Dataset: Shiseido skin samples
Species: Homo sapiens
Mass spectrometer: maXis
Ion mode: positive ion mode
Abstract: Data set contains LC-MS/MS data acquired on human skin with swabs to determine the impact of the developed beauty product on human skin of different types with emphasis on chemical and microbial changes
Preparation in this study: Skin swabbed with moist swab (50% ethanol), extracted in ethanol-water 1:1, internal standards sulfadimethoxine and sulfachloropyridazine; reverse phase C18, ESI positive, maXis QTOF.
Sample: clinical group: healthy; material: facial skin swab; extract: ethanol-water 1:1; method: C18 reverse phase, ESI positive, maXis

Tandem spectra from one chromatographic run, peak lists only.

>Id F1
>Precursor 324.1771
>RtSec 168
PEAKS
80.9439 0.266
89.0595 1.000
93.0740 0.307
134.0900 0.359
151.0945 0.407
153.0541 0.841
155.0646 0.396
169.0613 0.379
172.0643 0.297
195.1232 0.559
239.1505 0.259
241.1032 0.266
259.1260 0.262
298.0821 0.262
307.2132 0.307
307.8043 0.328
322.1526 0.421
322.2158 0.383
END

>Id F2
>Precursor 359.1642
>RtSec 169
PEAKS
89.0596 0.020
133.0875 0.018
160.0559 0.022
173.0770 0.026
182.0726 0.017
189.0414 0.029
207.0528 0.042
217.1062 0.021
233.0681 0.050
246.0926 0.028
251.0782 0.043
261.1323 0.044
277.0960 0.032
305.1565 0.032
321.1250 0.021
337.1528 0.047
343.1531 0.023
359.1647 1.000
END

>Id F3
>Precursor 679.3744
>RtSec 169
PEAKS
109.0258 0.121
133.0843 0.168
153.0542 0.241
197.0824 0.197
239.1471 0.175
241.1070 0.240
259.1189 0.346
285.1361 0.227
303.1431 0.766
304.1449 0.116
329.1590 0.151
347.1695 1.000
348.1709 0.191
391.1974 0.553
435.2212 0.352
436.2282 0.123
479.2496 0.236
647.3498 0.430
END

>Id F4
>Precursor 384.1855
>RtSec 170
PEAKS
89.0582 0.019
129.0544 0.013
133.0874 0.035
145.0863 0.014
173.0798 0.037
217.1047 0.045
218.1077 0.015
219.0803 0.015
251.1174 0.013
261.1312 0.030
303.1370 0.014
305.1523 0.015
347.1726 0.017
349.1829 0.019
381.6809 0.146
382.1790 0.102
382.6761 0.017
384.1864 1.000
END

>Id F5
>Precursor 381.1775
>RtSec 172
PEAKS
133.0855 0.021
153.0547 0.019
160.0560 0.036
173.0775 0.042
189.0443 0.034
217.1050 0.049
233.0699 0.060
251.0810 0.027
261.1328 0.056
273.1288 0.021
277.0969 0.043
305.1578 0.027
306.1618 0.021
349.1834 0.025
359.1695 0.045
365.1647 0.048
365.6646 0.027
381.1770 1.000
END

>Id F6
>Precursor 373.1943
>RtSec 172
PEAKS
89.0639 0.431
107.0720 0.224
125.0599 0.371
129.0528 0.217
133.0848 0.518
153.0594 0.402
173.0779 0.940
195.1190 0.189
217.1048 0.796
239.1559 0.186
241.1099 0.285
261.1339 1.000
303.1448 0.184
305.1578 0.676
329.1576 0.192
347.1739 0.233
349.1822 0.261
357.1707 0.178
END

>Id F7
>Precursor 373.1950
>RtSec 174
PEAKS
89.0591 0.137
109.0283 0.147
129.0543 0.413
133.0878 0.386
151.0950 0.170
153.0552 0.365
154.0582 0.163
173.0756 0.618
174.0826 0.145
195.1213 0.231
197.0799 0.213
217.1053 1.000
261.1307 0.618
303.1485 0.161
305.1564 0.615
347.1681 0.263
349.1876 0.219
373.1963 0.219
END

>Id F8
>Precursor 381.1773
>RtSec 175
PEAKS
89.0604 0.035
133.0861 0.054
160.0580 0.052
173.0802 0.036
182.0680 0.038
189.0436 0.034
207.0566 0.054
217.1042 0.041
251.0797 0.041
261.1273 0.058
278.0972 0.031
303.1414 0.031
305.1559 0.039
321.1202 0.036
327.2037 0.032
343.1477 0.031
365.1666 0.049
381.1775 1.000
END

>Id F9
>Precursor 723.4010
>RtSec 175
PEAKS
109.0279 0.109
153.0554 0.292
197.0781 0.169
241.1055 0.364
242.1108 0.197
283.1701 0.150
285.1364 0.282
286.1353 0.110
303.1402 0.138
329.1572 0.169
347.1693 0.529
391.1967 0.557
435.2190 0.965
436.2262 0.396
479.2480 1.000
480.2577 0.171
523.2721 0.295
691.3685 0.291
END

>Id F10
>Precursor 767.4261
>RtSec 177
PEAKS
133.0863 0.241
153.0540 0.171
177.1158 0.161
241.1035 0.345
283.1689 0.153
285.1314 0.286
303.1418 0.421
329.1554 0.247
347.1685 0.477
373.1895 0.148
391.2001 0.588
392.2018 0.230
435.2208 1.000
479.2454 0.790
523.2767 0.493
567.2973 0.483
735.3946 0.253
736.4068 0.163
END

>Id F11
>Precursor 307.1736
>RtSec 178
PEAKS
89.0605 1.000
133.0838 0.360
141.0983 0.222
166.0895 0.186
173.0764 0.180
191.0764 0.174
195.1221 0.219
196.9886 0.205
217.1731 0.213
221.8658 0.205
224.8929 0.203
225.0109 0.195
232.9263 0.149
234.9459 0.236
251.0585 0.182
257.8864 0.207
276.0883 0.205
297.1490 0.201
END

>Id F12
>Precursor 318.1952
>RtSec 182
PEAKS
89.0591 1.000
98.9761 0.081
133.0870 0.682
146.0976 0.084
155.0988 0.199
167.0330 0.091
177.1117 0.589
178.1195 0.127
221.1344 0.112
222.0695 0.125
239.1489 0.133
240.0805 0.168
242.9176 0.093
261.0835 0.086
265.1601 0.098
283.1751 0.085
292.9161 0.076
297.0986 0.096
END

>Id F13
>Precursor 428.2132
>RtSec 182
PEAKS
109.0286 0.094
133.0858 0.149
151.0921 0.045
153.0549 0.117
173.0766 0.064
195.1252 0.136
197.0780 0.047
217.1044 0.075
239.1493 0.099
261.1293 0.067
283.1815 0.071
303.1414 0.044
305.1575 0.080
347.1718 0.055
349.1874 0.072
391.1971 0.089
425.7046 0.139
428.2124 1.000
END

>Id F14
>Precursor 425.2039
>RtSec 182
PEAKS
109.0287 0.070
151.0927 0.074
153.0538 0.163
167.0696 0.286
173.0779 0.143
189.0443 0.082
195.1231 0.127
217.1021 0.226
237.1123 0.120
261.1362 0.147
283.1752 0.076
305.1554 0.217
347.1732 0.069
349.1815 0.094
387.1776 0.117
391.1991 0.111
403.1884 0.080
425.2048 1.000
END

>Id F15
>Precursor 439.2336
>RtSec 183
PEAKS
89.0591 0.836
133.0874 0.373
151.0961 0.435
153.0529 0.212
173.0759 0.584
177.1129 0.304
195.1198 0.211
197.0768 0.254
217.1031 1.000
241.1085 0.352
261.1313 0.881
283.1745 0.312
285.1313 0.308
305.1568 0.845
306.1658 0.229
349.1875 0.597
393.2121 0.703
435.2234 0.471
END

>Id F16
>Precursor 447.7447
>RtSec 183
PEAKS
109.0288 0.359
153.0536 0.433
173.0776 0.615
195.1203 0.241
197.0799 0.284
217.1024 0.338
239.1501 0.428
241.1086 0.331
261.1292 0.726
277.0936 0.272
303.1424 0.284
305.1595 0.974
327.2002 0.252
349.1836 1.000
391.2004 0.303
394.2132 0.270
423.2200 0.393
431.2005 0.250
END

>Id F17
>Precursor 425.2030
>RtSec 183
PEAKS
153.0551 0.107
173.0778 0.122
195.1190 0.177
207.0583 0.127
217.0991 0.152
224.0846 0.070
233.0699 0.160
241.1059 0.128
261.1316 0.284
277.0948 0.122
283.1750 0.071
285.1269 0.078
295.1053 0.070
305.1587 0.133
321.1230 0.169
349.1848 0.132
409.1831 0.077
425.2038 1.000
END

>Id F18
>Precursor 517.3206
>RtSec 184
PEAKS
89.0605 0.472
103.0749 0.809
133.0877 0.590
147.0994 0.417
177.1146 0.486
191.1344 0.305
211.0937 0.277
253.1663 0.184
262.0302 0.234
265.1588 0.238
334.8553 0.179
385.2319 0.278
452.0043 0.218
469.1946 0.441
477.5488 0.199
498.4930 0.264
507.5016 0.477
517.3148 1.000
END

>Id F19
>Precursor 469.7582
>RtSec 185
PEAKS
109.0262 0.423
133.0836 0.266
153.0560 0.348
173.0795 0.758
195.1195 0.384
217.1081 0.295
218.1090 0.288
261.1364 0.803
263.1078 0.286
285.1336 0.264
305.1555 0.437
317.1564 0.324
349.1839 1.000
350.1865 0.262
391.1898 0.472
393.2089 0.900
431.1883 0.260
445.2186 0.356
END

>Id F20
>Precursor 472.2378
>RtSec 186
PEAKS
133.0869 0.048
133.1001 0.034
153.0546 0.034
173.0798 0.047
217.1068 0.079
233.0668 0.035
263.0750 0.040
276.1254 0.034
305.1557 0.104
347.1615 0.036
349.1861 0.097
391.1971 0.035
435.2267 0.048
453.2188 0.092
469.2320 0.181
469.7281 0.233
470.2347 0.089
472.2412 1.000
END

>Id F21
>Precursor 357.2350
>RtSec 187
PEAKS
89.0605 1.000
130.0447 0.263
133.0876 0.775
155.0694 0.280
174.9680 0.294
177.1102 0.692
212.1510 0.252
232.1326 0.249
240.1120 0.260
263.0744 0.479
315.6577 0.360
321.0231 0.285
324.9150 0.305
328.0976 0.255
339.0242 0.266
340.2130 0.543
349.2152 0.260
351.2066 0.310
END

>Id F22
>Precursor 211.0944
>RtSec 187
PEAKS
105.0319 0.074
125.9934 0.094
133.0164 0.063
135.1144 0.203
149.0583 0.075
152.1178 0.050
194.1286 0.065
195.1221 0.086
211.0932 1.000
END

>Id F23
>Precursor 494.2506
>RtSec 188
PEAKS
89.0584 0.026
173.0773 0.026
177.1182 0.024
217.1044 0.052
261.1336 0.088
266.0814 0.024
285.1313 0.045
305.1563 0.102
349.1804 0.026
350.1833 0.024
393.2091 0.052
435.2324 0.024
475.8636 0.024
479.2477 0.031
491.2407 0.118
491.7477 0.186
492.2424 0.075
494.2507 1.000
END

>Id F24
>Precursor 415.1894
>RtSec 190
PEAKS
133.0917 0.075
182.1172 0.055
190.0162 0.050
207.0544 0.116
208.0663 0.054
233.0672 0.071
267.1120 0.053
267.1663 0.052
277.0965 0.146
327.1971 0.072
370.1922 0.054
381.2011 0.051
381.6910 0.057
382.2059 0.064
392.1843 1.000
392.6874 0.300
394.6858 0.057
395.1971 0.051
END

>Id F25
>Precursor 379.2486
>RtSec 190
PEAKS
87.0420 0.215
89.0768 0.172
133.0867 1.000
144.0777 0.259
177.1073 0.237
183.0784 0.180
196.0826 0.182
221.9280 0.187
222.8865 0.174
233.0797 0.378
262.1379 0.193
271.1295 0.183
277.0927 0.198
278.9468 0.165
360.8983 0.169
362.2321 0.205
369.9422 0.169
370.7388 0.362
END

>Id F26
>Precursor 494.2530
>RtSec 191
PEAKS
89.0596 0.050
133.0855 0.070
153.0551 0.056
173.0775 0.113
195.1246 0.098
217.1064 0.070
239.1526 0.079
261.1312 0.078
283.1813 0.046
285.1351 0.036
305.1565 0.093
347.1653 0.038
373.1860 0.037
391.1916 0.046
491.2432 0.254
491.7384 0.118
492.2480 0.064
494.2510 1.000
END

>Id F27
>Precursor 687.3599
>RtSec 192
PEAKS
109.0294 0.089
215.0958 0.087
253.0773 0.078
259.1114 0.063
260.1288 0.086
278.0685 0.074
283.1788 0.063
375.1458 0.070
403.2017 0.073
404.2018 0.093
406.3600 0.067
447.1266 0.063
465.2394 0.099
513.8199 0.071
602.6158 0.077
610.4338 0.077
685.3444 0.093
687.3556 1.000
END

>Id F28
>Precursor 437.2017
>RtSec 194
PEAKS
197.0848 0.084
207.0543 0.137
233.0705 0.295
251.0802 0.340
277.0941 0.233
321.1295 0.136
370.1736 0.070
370.6762 0.114
392.1782 0.104
392.6837 0.115
403.2095 0.254
403.7115 0.161
406.2192 0.095
414.1992 1.000
414.6992 0.377
415.1964 0.173
416.1952 0.065
419.2160 0.074
END

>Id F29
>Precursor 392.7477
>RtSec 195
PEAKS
89.0596 0.397
117.0908 0.240
133.0888 1.000
159.0013 0.295
177.1116 0.332
195.1223 0.229
213.1104 0.213
239.1532 0.216
251.8471 0.255
258.9113 0.245
293.1127 0.203
297.1493 0.297
300.8656 0.271
306.8439 0.237
322.9144 0.245
354.8829 0.250
357.8906 0.247
384.2320 0.205
END

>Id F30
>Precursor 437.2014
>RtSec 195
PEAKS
89.0597 0.261
133.0838 0.541
177.1086 0.323
193.0648 1.000
198.1232 0.365
219.0965 0.296
221.1389 0.304
263.1000 0.501
264.8537 0.288
293.1508 0.261
309.1584 0.323
337.1461 0.299
355.8358 0.299
370.1688 0.355
393.2343 0.320
419.2751 0.288
429.2234 0.272
435.2052 0.536
END

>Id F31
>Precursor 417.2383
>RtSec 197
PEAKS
89.0594 0.817
90.0599 0.043
133.0865 1.000
134.0876 0.049
144.0745 0.047
166.0889 0.102
177.1135 0.435
188.1023 0.134
210.1159 0.151
221.1402 0.094
233.0768 0.050
243.1480 0.050
261.1285 0.094
283.1707 0.080
327.2044 0.102
349.1853 0.053
406.7431 0.069
417.2351 0.057
END

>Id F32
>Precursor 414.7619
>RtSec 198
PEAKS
89.0603 0.423
117.0888 0.082
133.0867 1.000
144.0756 0.057
166.0887 0.088
175.0968 0.053
177.1129 0.276
185.0846 0.048
221.1422 0.158
232.1249 0.082
264.1523 0.050
265.1647 0.143
309.1926 0.087
338.7264 0.055
397.2529 0.051
399.1842 0.051
401.8602 0.057
406.7530 0.117
END

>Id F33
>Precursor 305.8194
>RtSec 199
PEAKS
89.0596 0.051
161.0658 0.058
174.0761 0.065
183.0768 0.059
189.0481 0.044
196.0842 0.063
207.0539 0.076
226.0719 0.030
233.0678 0.241
234.0759 0.040
240.1125 0.026
251.0796 0.082
262.1212 0.062
271.1256 0.033
277.0981 0.105
295.1052 0.030
303.1124 0.061
305.8202 1.000
END

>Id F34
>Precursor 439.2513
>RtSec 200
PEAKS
89.0829 0.656
107.0979 0.061
131.1036 0.048
133.1208 1.000
144.1153 0.102
166.1339 0.239
177.1590 0.581
188.1520 0.234
199.1772 0.045
210.1706 0.129
221.1962 0.146
232.1917 0.096
243.2123 0.048
254.2180 0.050
265.2309 0.065
283.2469 0.139
309.2676 0.057
327.2879 0.048
END

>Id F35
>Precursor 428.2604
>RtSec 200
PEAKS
89.0831 0.554
102.0947 0.052
107.0981 0.093
111.1013 0.042
133.1210 1.000
134.1228 0.101
155.1397 0.121
175.1436 0.041
177.1592 0.490
195.1722 0.041
199.1764 0.120
221.1949 0.218
239.2097 0.048
265.2365 0.075
283.2484 0.140
327.2861 0.045
353.3084 0.040
371.3248 0.052
END

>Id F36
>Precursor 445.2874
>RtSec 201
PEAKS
89.0837 0.846
133.1221 1.000
146.1377 0.173
174.1226 0.173
175.1406 0.149
177.1597 0.540
178.1641 0.175
188.1497 0.163
189.0920 0.150
221.1970 0.223
251.1424 0.158
262.1931 0.272
283.2519 0.178
391.3157 0.179
428.3819 0.211
436.8925 0.346
437.3920 0.194
439.3687 0.808
END

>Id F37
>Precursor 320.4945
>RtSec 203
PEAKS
89.0677 0.624
121.0646 0.503
133.0931 0.809
139.0531 0.695
189.0372 0.553
222.9703 0.567
227.0985 0.539
234.9311 0.688
252.0895 0.865
261.1094 0.227
277.0913 1.000
295.0394 0.418
303.1164 0.255
307.1600 0.560
308.0442 0.440
313.6911 0.227
314.0909 0.184
END

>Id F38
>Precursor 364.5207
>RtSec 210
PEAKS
89.0595 0.554
102.0691 0.117
124.0807 0.081
131.0708 0.059
133.0867 1.000
134.0883 0.055
155.0986 0.117
164.1056 0.085
175.0953 0.059
177.1125 0.638
199.1272 0.076
218.0956 0.057
221.1366 0.120
240.1141 0.109
251.0782 0.069
277.1007 0.076
283.1738 0.189
327.2007 0.103
END

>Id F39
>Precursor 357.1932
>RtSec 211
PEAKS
89.0592 0.591
91.0617 0.070
117.0900 0.091
124.0797 0.131
133.0858 1.000
152.0593 0.075
164.1050 0.067
177.1116 0.511
178.1185 0.066
221.1446 0.090
240.1215 0.088
271.1337 0.080
277.0946 0.096
283.1697 0.208
285.0755 0.078
289.8923 0.068
341.2709 0.080
346.3915 0.067
END

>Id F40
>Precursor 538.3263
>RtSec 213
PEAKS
89.0595 0.296
107.0696 0.038
117.0889 0.044
131.0671 0.039
133.0857 1.000
134.0847 0.037
135.0972 0.064
177.1125 0.530
178.1145 0.040
179.1164 0.044
195.1216 0.035
221.1379 0.161
239.1480 0.083
243.1533 0.084
265.1673 0.084
283.1743 0.113
327.2031 0.060
507.4977 0.035
END

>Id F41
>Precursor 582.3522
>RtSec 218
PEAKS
87.0418 0.249
89.0597 0.809
90.0647 0.122
133.0858 1.000
134.0900 0.129
175.0910 0.115
177.1123 0.503
199.1216 0.117
221.1385 0.138
243.1500 0.158
252.0849 0.099
283.1764 0.158
309.1848 0.106
321.6641 0.095
423.2245 0.101
428.8749 0.132
550.1375 0.112
562.5565 0.107
END

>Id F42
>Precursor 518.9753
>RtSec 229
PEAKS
89.0595 0.667
117.0910 0.090
133.0867 1.000
144.0758 0.093
146.0936 0.070
166.0896 0.091
175.0966 0.057
177.1123 0.481
188.1047 0.216
210.1153 0.072
221.1388 0.166
223.1485 0.053
232.1295 0.060
239.1491 0.064
276.1605 0.056
283.1763 0.284
327.1972 0.066
435.2266 0.062
END

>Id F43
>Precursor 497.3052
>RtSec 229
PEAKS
87.0435 0.175
89.0579 0.424
102.0677 0.156
133.0866 1.000
151.0965 0.102
177.1150 0.598
199.1322 0.165
215.1052 0.114
221.1442 0.110
231.9083 0.120
231.9337 0.114
239.1596 0.128
327.1970 0.127
372.4015 0.167
393.1933 0.114
416.8324 0.121
417.2639 0.116
491.9418 0.141
END

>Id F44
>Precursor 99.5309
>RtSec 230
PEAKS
79.0147 0.139
87.0035 0.287
88.0208 1.000
END

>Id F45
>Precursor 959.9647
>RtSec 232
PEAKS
149.1096 0.081
301.1122 0.071
327.0833 0.081
402.0664 0.071
471.1182 0.097
484.1416 0.093
654.3940 0.088
688.8833 0.122
709.6858 0.087
768.7216 0.086
785.3512 0.078
829.2003 0.092
833.7825 0.082
845.7695 0.084
902.0295 0.073
925.2580 0.152
957.9791 0.097
959.9623 1.000
END

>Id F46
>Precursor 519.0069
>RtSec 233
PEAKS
87.0484 0.165
131.9983 0.145
174.0716 0.171
229.9217 0.155
291.9381 0.152
347.1890 0.163
354.2818 0.196
392.9910 0.161
397.8724 0.145
420.2292 0.150
439.3562 0.155
443.9940 0.158
447.3697 0.165
484.8616 0.210
498.4833 0.194
503.2549 0.183
507.4994 1.000
516.2824 0.222
END

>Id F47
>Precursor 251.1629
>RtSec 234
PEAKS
170.0843 0.066
198.9257 0.086
214.8834 0.058
216.9376 0.079
228.9643 0.046
233.1632 0.073
234.9542 0.096
251.1623 1.000
END

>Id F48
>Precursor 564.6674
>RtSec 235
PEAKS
107.0723 0.345
117.0902 0.437
124.0805 0.456
133.0863 0.847
177.1088 1.000
178.1178 0.356
199.1221 0.414
224.1596 0.341
354.8184 0.448
362.8589 0.395
387.1281 0.609
391.1974 0.372
437.2466 0.398
454.2661 0.513
484.2897 0.372
510.7846 0.502
534.7729 0.540
551.5225 0.452
END

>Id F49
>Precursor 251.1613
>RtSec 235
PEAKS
133.9685 0.054
143.9462 0.029
211.0613 0.092
222.9448 0.055
233.1310 0.029
234.9582 0.160
244.9355 0.060
251.1624 1.000
END

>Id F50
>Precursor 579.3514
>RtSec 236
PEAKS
117.0964 0.149
124.0817 0.183
133.0841 0.262
133.1095 0.181
134.0932 0.189
159.1058 0.203
177.1131 1.000
197.8761 0.168
199.1193 0.160
308.9048 0.149
392.2386 0.168
427.0141 0.157
473.6679 0.175
475.2364 0.197
534.5460 0.163
550.0218 0.203
556.7615 0.210
577.3289 0.188
END

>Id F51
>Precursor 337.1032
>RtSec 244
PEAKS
108.0899 0.249
173.0913 0.192
175.1558 0.161
216.1371 0.213
216.8758 0.194
248.9338 0.045
252.8725 0.303
255.8698 0.218
272.8847 0.114
275.1597 0.152
290.9000 0.163
297.1658 0.047
308.1862 0.208
335.2845 0.187
337.1048 1.000
END

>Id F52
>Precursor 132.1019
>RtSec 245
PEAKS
86.0969 0.479
132.1003 1.000
END

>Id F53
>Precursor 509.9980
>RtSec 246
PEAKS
89.0590 0.675
133.0865 1.000
133.1248 0.172
164.1041 0.250
177.1131 0.183
178.1122 0.121
199.1323 0.137
245.0586 0.106
251.0734 0.114
283.1780 0.254
357.0333 0.106
360.8553 0.150
404.9936 0.115
475.7647 0.188
481.2711 0.124
498.4910 0.201
498.9899 0.150
507.4949 0.250
END

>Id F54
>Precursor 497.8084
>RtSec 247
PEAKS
90.0634 0.198
102.0709 0.260
103.0772 1.000
117.0900 0.626
133.0872 0.454
147.0996 0.594
204.0862 0.250
229.1085 0.219
241.8670 0.254
254.1671 0.292
261.1078 0.387
284.1351 0.196
321.9403 0.277
368.8737 0.198
377.2064 0.228
390.3457 0.202
431.3096 0.230
434.8270 0.219
END

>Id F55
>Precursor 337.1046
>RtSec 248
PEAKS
111.0832 0.186
187.0030 0.150
196.1182 0.200
202.1079 0.206
223.0928 0.247
244.0342 0.272
261.0925 0.286
269.0255 0.133
289.2233 0.150
303.1558 0.197
305.9684 0.239
318.2084 0.253
321.9430 0.128
325.9464 0.267
329.8809 0.219
335.1795 1.000
335.2193 0.261
335.2621 0.192
END

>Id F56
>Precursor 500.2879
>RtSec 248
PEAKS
103.0765 0.290
104.0761 0.193
117.0934 0.218
133.0869 0.308
147.1034 0.171
152.0628 0.177
179.1186 0.202
203.0744 0.214
209.1408 0.222
227.1355 0.209
295.1964 0.166
295.8680 0.218
371.0492 0.202
373.9858 0.236
416.0997 0.169
443.1915 0.168
497.7945 0.357
500.2858 1.000
END

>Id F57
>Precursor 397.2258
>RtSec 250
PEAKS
121.0645 0.348
131.1048 0.214
202.1128 0.211
209.1196 0.258
221.1378 0.261
296.9486 0.311
312.8186 0.411
313.1353 0.308
317.1401 0.247
322.0564 0.301
326.2998 0.224
341.2333 0.224
343.2461 0.411
358.8496 0.461
370.9435 0.451
394.7229 0.605
395.7148 0.398
397.2299 1.000
END

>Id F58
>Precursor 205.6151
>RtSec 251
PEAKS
87.0409 0.167
96.9987 0.564
134.0122 0.288
144.9891 0.615
163.1051 0.519
170.9646 0.359
171.1762 0.532
178.1193 1.000
186.9987 0.365
188.9698 0.532
192.0519 0.474
194.1022 0.179
202.1133 0.494
203.1013 0.103
END

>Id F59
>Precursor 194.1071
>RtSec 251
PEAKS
89.0580 0.128
153.0530 0.269
156.9646 0.359
174.9743 0.222
176.0787 0.166
176.9821 1.000
177.0527 0.153
185.1007 0.243
END

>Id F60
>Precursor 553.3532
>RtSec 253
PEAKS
87.0462 0.207
103.0736 0.191
117.0918 0.256
133.0874 0.270
161.1131 0.193
177.0627 0.202
181.0466 0.165
215.1323 0.306
221.1344 0.270
224.1302 0.172
239.1384 0.200
354.8647 0.202
369.8823 0.250
385.2353 0.187
479.2957 0.178
497.3265 0.163
527.8010 0.193
551.3197 1.000
END

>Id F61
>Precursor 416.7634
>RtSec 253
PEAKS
103.0759 0.492
117.0916 1.000
133.0846 0.425
136.1187 0.379
211.1070 0.367
224.1136 0.408
272.1575 0.371
302.8689 0.412
327.1973 0.379
342.3128 0.404
347.3708 0.421
351.8166 0.392
361.8827 0.412
373.0829 0.396
380.0349 0.450
387.2104 0.462
397.8437 0.387
397.8810 0.454
END

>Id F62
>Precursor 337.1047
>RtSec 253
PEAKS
95.0895 0.166
224.8483 0.066
231.0654 0.135
246.8860 0.074
248.9516 0.106
275.1087 0.138
280.1600 0.135
283.0642 0.122
303.0979 0.141
305.1005 0.171
308.1464 0.105
327.8867 0.114
335.2091 0.164
337.1045 1.000
END

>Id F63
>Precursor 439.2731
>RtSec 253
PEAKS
103.0740 1.000
117.0917 0.448
133.0832 0.453
147.1004 0.326
151.0843 0.195
158.0925 0.174
161.1218 0.215
177.1120 0.588
194.1220 0.208
197.0735 0.190
217.1176 0.203
285.1689 0.268
324.3815 0.181
359.1975 0.299
400.9880 0.285
407.2221 0.179
437.1530 0.171
439.2763 0.260
END

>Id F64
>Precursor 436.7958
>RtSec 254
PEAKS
103.0744 0.380
117.0928 0.714
147.1029 1.000
177.1093 0.616
212.0632 0.490
226.8944 0.371
233.1212 0.343
247.1597 0.351
253.1628 0.498
283.1775 0.347
293.1806 0.400
327.2050 0.412
349.9018 0.478
354.2335 0.339
360.8748 0.392
417.2897 0.331
435.1634 0.519
435.2664 0.890
END

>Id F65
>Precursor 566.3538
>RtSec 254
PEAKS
133.0925 0.718
147.1018 0.787
153.0518 0.622
238.9785 0.596
332.9584 0.601
334.3136 0.702
353.1783 0.665
366.7947 0.574
374.8371 0.548
415.2469 1.000
420.7184 0.633
480.2386 0.872
533.1586 0.638
540.4801 0.681
550.3326 0.590
557.3276 0.686
559.3132 0.638
563.8162 0.627
END

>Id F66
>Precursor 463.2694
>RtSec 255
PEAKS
96.0526 0.064
103.0717 0.080
129.0931 0.122
147.1033 0.088
152.1151 0.061
155.0611 0.062
165.1134 0.097
202.1135 0.066
282.8863 0.064
305.8416 0.067
394.2445 0.067
398.1122 0.085
446.8699 0.193
460.2711 0.192
460.7584 0.136
460.7966 0.133
461.2561 0.110
463.2727 1.000
END

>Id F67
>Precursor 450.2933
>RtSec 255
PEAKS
89.0620 0.257
103.0742 0.563
113.0617 0.330
117.0916 0.298
133.0843 0.841
147.1011 1.000
173.0944 0.398
177.1123 0.858
247.0874 0.262
251.8950 0.316
312.8934 0.274
316.1866 0.277
364.1938 0.262
389.2239 0.360
411.2490 0.254
423.8290 0.286
448.2647 0.395
448.7631 0.304
END

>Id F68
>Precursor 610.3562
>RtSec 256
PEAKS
102.0647 0.665
103.0746 0.919
133.0873 0.877
147.1025 0.644
175.0943 0.513
189.1074 0.483
283.1765 0.479
310.9148 0.437
313.3271 0.627
331.2119 0.462
366.2270 0.529
370.3867 0.559
406.1760 0.555
428.0100 0.547
468.8319 0.470
554.2955 0.411
586.8224 0.462
607.8748 1.000
END

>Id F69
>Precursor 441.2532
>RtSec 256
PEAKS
103.0739 1.000
127.0581 0.376
129.0540 0.355
133.0934 0.442
147.1030 0.734
148.1059 0.257
155.0941 0.313
161.1171 0.304
253.1086 0.299
269.1397 0.403
313.0839 0.260
320.6929 0.278
332.8233 0.278
345.1938 0.257
365.0598 0.418
370.3754 0.299
399.8625 0.299
438.7501 0.376
END

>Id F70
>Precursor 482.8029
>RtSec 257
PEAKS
102.0653 0.135
103.0748 1.000
104.0783 0.194
117.0914 0.543
129.0872 0.164
131.1057 0.197
133.0881 0.168
147.1017 0.453
153.0685 0.147
161.1230 0.186
184.9416 0.148
190.0858 0.122
205.1434 0.162
216.1121 0.125
290.1669 0.174
426.8256 0.123
480.3575 0.133
482.8093 0.473
END

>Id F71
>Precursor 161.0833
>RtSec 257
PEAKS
84.9522 0.719
97.9689 0.595
99.9436 0.546
106.9621 0.644
113.9617 0.678
125.9876 0.603
138.0283 0.521
143.9923 1.000
END

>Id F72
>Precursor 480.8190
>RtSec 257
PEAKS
103.0768 1.000
117.0887 0.534
133.0885 0.546
136.0790 0.329
161.1133 0.329
175.0905 0.625
209.1415 0.338
217.0446 0.375
222.0795 0.332
276.1227 0.326
339.8961 0.399
379.1609 0.317
392.8344 0.756
451.4911 0.454
465.2654 0.342
479.2496 0.667
479.2911 0.323
480.8253 0.378
END

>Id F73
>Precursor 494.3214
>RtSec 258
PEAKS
101.0826 0.204
103.0768 1.000
103.1253 0.227
117.0882 0.265
123.0825 0.197
129.0902 0.272
133.0870 0.738
133.1049 0.318
147.1035 0.698
159.1031 0.185
177.1125 0.445
265.1773 0.201
349.3914 0.197
385.2317 0.202
386.1419 0.230
491.2594 0.194
492.2838 0.237
492.7908 0.209
END

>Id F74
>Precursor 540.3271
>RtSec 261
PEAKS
99.0778 0.149
103.0749 1.000
104.0768 0.137
131.0622 0.142
133.0847 0.597
147.1020 0.756
158.0873 0.151
161.1153 0.258
177.1106 0.372
180.0985 0.135
205.1432 0.135
253.1656 0.152
279.1825 0.140
433.2493 0.178
454.8046 0.150
469.7824 0.164
514.4103 0.136
537.9568 0.152
END
